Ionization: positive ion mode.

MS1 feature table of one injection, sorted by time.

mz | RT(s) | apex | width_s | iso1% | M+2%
156.992 | 1070 | 9.8e1 | 4 | - | -
153.962 | 1070 | 9.5e1 | 6 | - | -
112.968 | 1070 | 8.7e1 | 3 | - | -
105.960 | 1070 | 7.2e1 | 8 | - | -
272.891 | 1070 | 6.5e1 | 7 | - | -
100.013 | 1071 | 2.0e2 | 8 | - | -
223.989 | 1071 | 1.5e2 | 6 | - | -
195.995 | 1071 | 9.5e1 | 6 | - | -
496.743 | 1071 | 6.9e1 | 7 | - | -
285.904 | 1071 | 5.8e1 | 4 | - | -
178.993 | 1071 | 1.9e2 | 8 | - | -
496.249 | 1071 | 1.0e2 | 5 | - | -
155.971 | 1071 | 9.8e1 | 9 | - | -
110.977 | 1071 | 8.8e1 | 8 | - | -
341.898 | 1071 | 5.2e1 | 4 | - | -
239.901 | 1071 | 5.0e1 | 3 | - | -
124.961 | 1072 | 1.0e2 | 7 | - | -
179.992 | 1072 | 4.5e1 | 4 | - | -
149.991 | 1072 | 1.1e2 | 8 | - | -
126.971 | 1072 | 1.0e2 | 8 | - | -
135.929 | 1073 | 1.9e2 | 2 | - | -
108.964 | 1073 | 1.7e2 | 9 | - | -
137.927 | 1073 | 7.1e1 | 2 | - | -
294.869 | 1073 | 5.1e1 | 11 | - | -
201.975 | 1073 | 8.0e1 | 4 | - | -
281.860 | 1073 | 6.0e1 | 4 | - | -
241.887 | 1074 | 6.6e1 | 4 | - | -
297.874 | 1074 | 4.1e1 | 5 | - | -
110.951 | 1075 | 4.9e1 | 5 | - | -
296.869 | 1075 | 4.9e1 | 13 | - | -
260.882 | 1075 | 4.9e1 | 5 | - | -
252.976 | 1075 | 5.2e1 | 3 | - | -
254.887 | 1075 | 4.5e1 | 6 | - | -
270.883 | 1075 | 4.3e1 | 6 | - | -
149.937 | 1076 | 8.6e1 | 12 | - | -
245.865 | 1076 | 5.6e1 | 7 | - | -
112.962 | 1076 | 1.2e2 | 5 | - | -
158.004 | 1076 | 6.0e1 | 9 | - | -
116.964 | 1076 | 4.5e1 | 4 | - | -
304.882 | 1077 | 8.4e1 | 5 | - | -
122.967 | 1077 | 4.9e1 | 12 | - | -
330.791 | 1077 | 4.8e1 | 4 | - | -
225.892 | 1077 | 4.6e1 | 6 | - | -
147.940 | 1077 | 9.6e1 | 11 | - | -
306.893 | 1077 | 5.5e1 | 4 | - | -
110.019 | 1078 | 9.9e1 | 10 | - | -
406.776 | 1078 | 4.1e1 | 7 | - | -
139.966 | 1078 | 1.6e2 | 16 | - | -
289.888 | 1079 | 8.0e1 | 14 | - | -
288.890 | 1079 | 4.3e1 | 4 | - | -
112.959 | 1079 | 1.2e2 | 12 | - | -
363.790 | 1079 | 1.1e2 | 10 | - | -
248.863 | 1079 | 9.5e1 | 12 | - | -
260.885 | 1079 | 5.8e1 | 5 | - | -
480.703 | 1079 | 5.6e1 | 5 | - | -
408.785 | 1080 | 9.4e1 | 15 | - | -
318.793 | 1080 | 5.6e1 | 9 | - | -
241.883 | 1080 | 4.4e1 | 4 | - | -
365.787 | 1080 | 4.3e1 | 10 | - | -
111.970 | 1080 | 1.7e2 | 19 | - | -
263.868 | 1080 | 1.0e2 | 11 | - | -
285.892 | 1080 | 6.1e1 | 7 | - | -
501.680 | 1080 | 4.2e1 | 4 | - | -
480.694 | 1081 | 6.2e1 | 6 | - | -
131.976 | 1081 | 5.6e1 | 21 | - | -
260.878 | 1081 | 5.1e1 | 6 | - | -
303.874 | 1082 | 7.0e1 | 5 | - | -
244.868 | 1082 | 8.1e1 | 12 | - | -
478.691 | 1082 | 5.4e1 | 5 | - | -
439.761 | 1082 | 4.2e1 | 7 | - | -
147.936 | 1083 | 8.6e1 | 16 | - | -
445.760 | 1083 | 5.1e1 | 3 | - | -
481.700 | 1083 | 5.1e1 | 6 | - | -
159.969 | 1083 | 1.4e2 | 46 | - | -
256.855 | 1083 | 1.4e2 | 6 | - | -
294.873 | 1083 | 6.0e1 | 12 | - | -
142.963 | 1084 | 1.7e2 | 36 | - | -
256.858 | 1084 | 1.3e2 | 8 | - | -
304.870 | 1084 | 1.3e2 | 6 | - | -
384.832 | 1084 | 6.8e1 | 4 | - | -
399.751 | 1084 | 6.5e1 | 7 | - | -
130.968 | 1084 | 1.7e2 | 23 | - | -
257.855 | 1084 | 1.7e2 | 22 | - | -
253.855 | 1084 | 1.1e2 | 26 | - | -
255.851 | 1084 | 8.0e1 | 9 | - | -
403.757 | 1084 | 7.7e1 | 7 | - | -
301.856 | 1084 | 6.5e1 | 7 | - | -
400.756 | 1084 | 4.7e1 | 4 | - | -
259.855 | 1085 | 1.9e2 | 6 | - | -
300.874 | 1085 | 1.2e2 | 28 | - | -
386.843 | 1085 | 5.6e1 | 4 | - | -
401.751 | 1085 | 7.9e1 | 9 | - | -
297.879 | 1086 | 6.0e1 | 14 | - | -
441.764 | 1086 | 5.3e1 | 14 | - | -
145.930 | 1086 | 5.2e1 | 15 | - | -
378.840 | 1086 | 4.6e1 | 5 | - | -
247.860 | 1086 | 4.5e1 | 8 | - | -
477.692 | 1086 | 4.3e1 | 15 | - | -
386.839 | 1087 | 8.1e1 | 5 | - | -
301.860 | 1087 | 6.4e1 | 5 | - | -
385.841 | 1087 | 6.3e1 | 5 | - | -
437.757 | 1087 | 4.1e1 | 6 | - | -
302.864 | 1087 | 9.4e1 | 9 | - | -
403.746 | 1087 | 7.7e1 | 6 | - | -
398.758 | 1087 | 4.7e1 | 7 | - | -
149.935 | 1088 | 7.2e1 | 10 | - | -
446.767 | 1088 | 4.3e1 | 5 | - | -
139.986 | 1088 | 1.4e2 | 5 | - | -
303.870 | 1088 | 6.8e1 | 8 | - | -
156.973 | 1088 | 6.7e1 | 16 | - | -
542.661 | 1088 | 4.1e1 | 4 | - | -
256.855 | 1089 | 1.1e2 | 6 | - | -
298.864 | 1089 | 9.8e1 | 14 | - | -
485.733 | 1089 | 4.6e1 | 6 | - | -
296.874 | 1089 | 4.5e1 | 5 | - | -
483.725 | 1089 | 4.2e1 | 4 | - | -
261.860 | 1089 | 9.6e1 | 8 | - | -
138.981 | 1090 | 7.9e1 | 4 | - | -
439.761 | 1090 | 4.6e1 | 11 | - | -
546.646 | 1090 | 4.3e1 | 7 | - | -
445.760 | 1090 | 4.9e1 | 4 | - | -
407.750 | 1091 | 4.9e1 | 7 | - | -
343.813 | 1091 | 4.6e1 | 11 | - | -
404.758 | 1091 | 6.6e1 | 7 | - | -
244.866 | 1091 | 4.0e1 | 4 | - | -
342.811 | 1091 | 4.0e1 | 11 | - | -
380.842 | 1092 | 9.9e1 | 12 | - | -
401.751 | 1092 | 6.2e1 | 8 | - | -
339.817 | 1092 | 5.0e1 | 11 | - | -
379.843 | 1092 | 6.1e1 | 9 | - | -
256.858 | 1093 | 9.3e1 | 5 | - | -
488.742 | 1093 | 5.8e1 | 4 | - | -
377.839 | 1093 | 5.4e1 | 13 | - | -
345.814 | 1094 | 4.5e1 | 10 | - | -
400.749 | 1094 | 4.8e1 | 12 | - | -
384.844 | 1095 | 1.1e2 | 4 | - | -
383.841 | 1095 | 1.1e2 | 11 | - | -
341.817 | 1095 | 5.2e1 | 7 | - | -
142.992 | 1095 | 4.6e1 | 8 | - | -
156.967 | 1095 | 4.4e1 | 2 | - | -
256.856 | 1096 | 1.0e2 | 9 | - | -
405.754 | 1096 | 6.2e1 | 6 | - | -
139.964 | 1097 | 1.1e2 | 43 | - | -
386.844 | 1097 | 9.7e1 | 9 | - | -
489.754 | 1097 | 7.0e1 | 3 | - | -
145.930 | 1097 | 5.5e1 | 7 | - | -
384.838 | 1097 | 1.0e2 | 12 | - | -
301.854 | 1097 | 4.8e1 | 6 | - | -
118.944 | 1097 | 4.0e1 | 6 | - | -
342.817 | 1098 | 4.3e1 | 7 | - | -
248.861 | 1098 | 4.2e1 | 12 | - | -
345.901 | 1098 | 4.1e1 | 14 | - | -
485.742 | 1099 | 5.7e1 | 9 | - | -
386.838 | 1099 | 9.6e1 | 5 | - | -
490.752 | 1099 | 4.4e1 | 5 | - | -
345.816 | 1100 | 4.4e1 | 8 | - | -
385.842 | 1101 | 8.8e1 | 27 | - | -
147.936 | 1101 | 7.3e1 | 6 | - | -
343.812 | 1101 | 4.9e1 | 4 | - | -
178.993 | 1101 | 4.2e1 | 7 | - | -
489.746 | 1101 | 5.9e1 | 6 | - | -
248.865 | 1101 | 4.2e1 | 4 | - | -
378.839 | 1102 | 7.0e1 | 17 | - | -
401.747 | 1102 | 5.5e1 | 20 | - | -
403.745 | 1102 | 5.1e1 | 4 | - | -
303.866 | 1102 | 4.0e1 | 9 | - | -
383.842 | 1102 | 1.1e2 | 35 | - | -
381.841 | 1102 | 8.7e1 | 36 | - | -
302.866 | 1102 | 5.8e1 | 5 | - | -
488.743 | 1102 | 5.1e1 | 10 | - | -
342.808 | 1102 | 4.5e1 | 4 | - | -
490.745 | 1102 | 4.1e1 | 4 | - | -
380.840 | 1103 | 1.2e2 | 11 | - | -
491.743 | 1103 | 5.7e1 | 9 | - | -
149.936 | 1104 | 5.2e1 | 18 | - | -
343.819 | 1104 | 4.4e1 | 3 | - | -
386.841 | 1105 | 9.3e1 | 5 | - | -
486.748 | 1105 | 4.3e1 | 6 | - | -
297.080 | 1105 | 4.3e1 | 7 | - | -
407.756 | 1105 | 4.2e1 | 9 | - | -
384.841 | 1105 | 1.1e2 | 30 | - | -
337.814 | 1105 | 4.3e1 | 12 | - | -
382.840 | 1106 | 1.3e2 | 32 | - | -
147.942 | 1106 | 6.6e1 | 4 | - | -
257.856 | 1106 | 7.0e1 | 5 | - | -
378.844 | 1106 | 6.0e1 | 26 | - | -
256.857 | 1106 | 5.8e1 | 11 | - | -
388.840 | 1106 | 5.6e1 | 11 | - | -
339.815 | 1107 | 5.2e1 | 10 | - | -
379.841 | 1108 | 5.3e1 | 5 | - | -
342.816 | 1108 | 4.9e1 | 6 | - | -
487.748 | 1109 | 6.4e1 | 14 | - | -
380.842 | 1110 | 1.1e2 | 18 | - | -
491.748 | 1110 | 5.1e1 | 4 | - | -
259.855 | 1110 | 7.7e1 | 10 | - | -
340.817 | 1110 | 4.2e1 | 9 | - | -
182.976 | 1111 | 2.0e2 | 15 | - | -
139.991 | 1111 | 9.3e1 | 6 | - | -
343.816 | 1112 | 4.6e1 | 5 | - | -
261.864 | 1112 | 4.4e1 | 4 | - | -
300.869 | 1112 | 5.4e1 | 5 | - | -
379.846 | 1112 | 5.2e1 | 5 | - | -
339.818 | 1113 | 6.1e1 | 19 | - | -
342.816 | 1113 | 5.4e1 | 25 | - | -
118.943 | 1113 | 4.3e1 | 9 | - | -
345.815 | 1114 | 4.5e1 | 5 | - | -
377.841 | 1115 | 4.5e1 | 7 | - | -
161.972 | 1115 | 4.5e1 | 16 | - | -
298.860 | 1115 | 5.2e1 | 13 | - | -
388.845 | 1115 | 5.0e1 | 7 | - | -
257.852 | 1116 | 4.9e1 | 8 | - | -
144.965 | 1116 | 4.2e1 | 11 | - | -
493.750 | 1117 | 4.5e1 | 7 | - | -
385.840 | 1118 | 6.7e1 | 21 | - | -
487.744 | 1118 | 5.3e1 | 6 | - | -
300.873 | 1118 | 5.2e1 | 4 | - | -
489.748 | 1119 | 5.6e1 | 16 | - | -
149.934 | 1119 | 5.0e1 | 10 | - | -
118.947 | 1119 | 4.4e1 | 7 | - | -
486.739 | 1121 | 4.3e1 | 4 | - | -
140.953 | 1121 | 5.3e1 | 10 | - | -
388.839 | 1121 | 5.0e1 | 15 | - | -
403.751 | 1122 | 4.9e1 | 15 | - | -
300.862 | 1122 | 4.6e1 | 3 | - | -
487.753 | 1122 | 4.6e1 | 3 | - | -
382.843 | 1122 | 9.8e1 | 16 | - | -
344.816 | 1123 | 4.5e1 | 6 | - | -
138.971 | 1123 | 4.3e1 | 8 | - | -
343.813 | 1123 | 5.4e1 | 16 | - | -
147.945 | 1124 | 7.7e1 | 7 | - | -
341.815 | 1124 | 6.4e1 | 19 | - | -
297.083 | 1125 | 7.1e1 | 22 | - | -
485.753 | 1125 | 4.3e1 | 4 | - | -
281.051 | 1125 | 5.4e1 | 18 | - | -
118.945 | 1125 | 4.8e1 | 23 | - | -
380.843 | 1126 | 8.4e1 | 31 | - | -
493.741 | 1127 | 4.1e1 | 6 | - | -
300.867 | 1128 | 4.5e1 | 6 | - | -
161.970 | 1129 | 4.7e1 | 15 | - | -
259.859 | 1130 | 4.9e1 | 5 | - | -
142.965 | 1131 | 8.3e1 | 4 | - | -
339.818 | 1131 | 6.0e1 | 22 | - | -
258.872 | 1132 | 4.5e1 | 4 | - | -
149.935 | 1132 | 4.8e1 | 14 | - | -
488.742 | 1132 | 4.2e1 | 6 | - | -
381.840 | 1133 | 4.9e1 | 8 | - | -
379.835 | 1133 | 4.5e1 | 5 | - | -
147.934 | 1134 | 4.4e1 | 6 | - | -
297.083 | 1135 | 6.8e1 | 7 | - | -
345.817 | 1135 | 4.4e1 | 6 | - | -
345.811 | 1137 | 4.5e1 | 14 | - | -
117.936 | 1137 | 4.0e1 | 18 | - | -
142.964 | 1138 | 6.8e1 | 7 | - | -
281.053 | 1139 | 5.6e1 | 32 | - | -
385.843 | 1139 | 5.3e1 | 3 | - | -
139.965 | 1140 | 6.2e1 | 5 | - | -
159.970 | 1141 | 6.4e1 | 7 | - | -
343.816 | 1141 | 6.1e1 | 24 | - | -
342.817 | 1141 | 6.0e1 | 14 | - | -
386.837 | 1141 | 5.9e1 | 5 | 38 | -
341.819 | 1141 | 5.1e1 | 5 | - | -
182.964 | 1143 | 1.3e2 | 4 | 20 | -
383.840 | 1143 | 6.4e1 | 7 | - | -
385.837 | 1143 | 4.5e1 | 8 | - | -
117.962 | 1143 | 4.2e1 | 16 | - | -
159.968 | 1144 | 5.2e1 | 18 | - | -
382.840 | 1145 | 7.3e1 | 13 | - | -
297.082 | 1145 | 8.3e1 | 7 | - | -
343.810 | 1146 | 4.8e1 | 5 | - | -
300.865 | 1147 | 3.9e1 | 8 | - | -
139.963 | 1147 | 4.9e1 | 4 | - | -
386.839 | 1148 | 5.3e1 | 5 | - | -
117.981 | 1149 | 4.7e1 | 24 | - | -
125.967 | 1151 | 4.7e1 | 11 | - | -
147.947 | 1151 | 7.0e1 | 8 | - | -
345.816 | 1151 | 4.7e1 | 6 | - | -
149.937 | 1151 | 4.6e1 | 13 | - | -
381.840 | 1151 | 4.2e1 | 6 | - | -
384.838 | 1152 | 5.5e1 | 9 | - | -
383.844 | 1152 | 5.7e1 | 8 | - | -
385.841 | 1154 | 4.0e1 | 4 | - | -
386.837 | 1156 | 4.0e1 | 4 | - | -
385.836 | 1157 | 4.2e1 | 4 | - | -
384.843 | 1157 | 5.9e1 | 12 | - | -
380.840 | 1158 | 5.1e1 | 6 | - | -
382.842 | 1159 | 6.3e1 | 7 | - | -
339.820 | 1159 | 4.3e1 | 5 | - | -
383.838 | 1160 | 4.5e1 | 5 | - | -
281.052 | 1163 | 5.6e1 | 8 | - | -
380.844 | 1164 | 5.2e1 | 6 | - | -
147.952 | 1165 | 5.1e1 | 4 | - | -
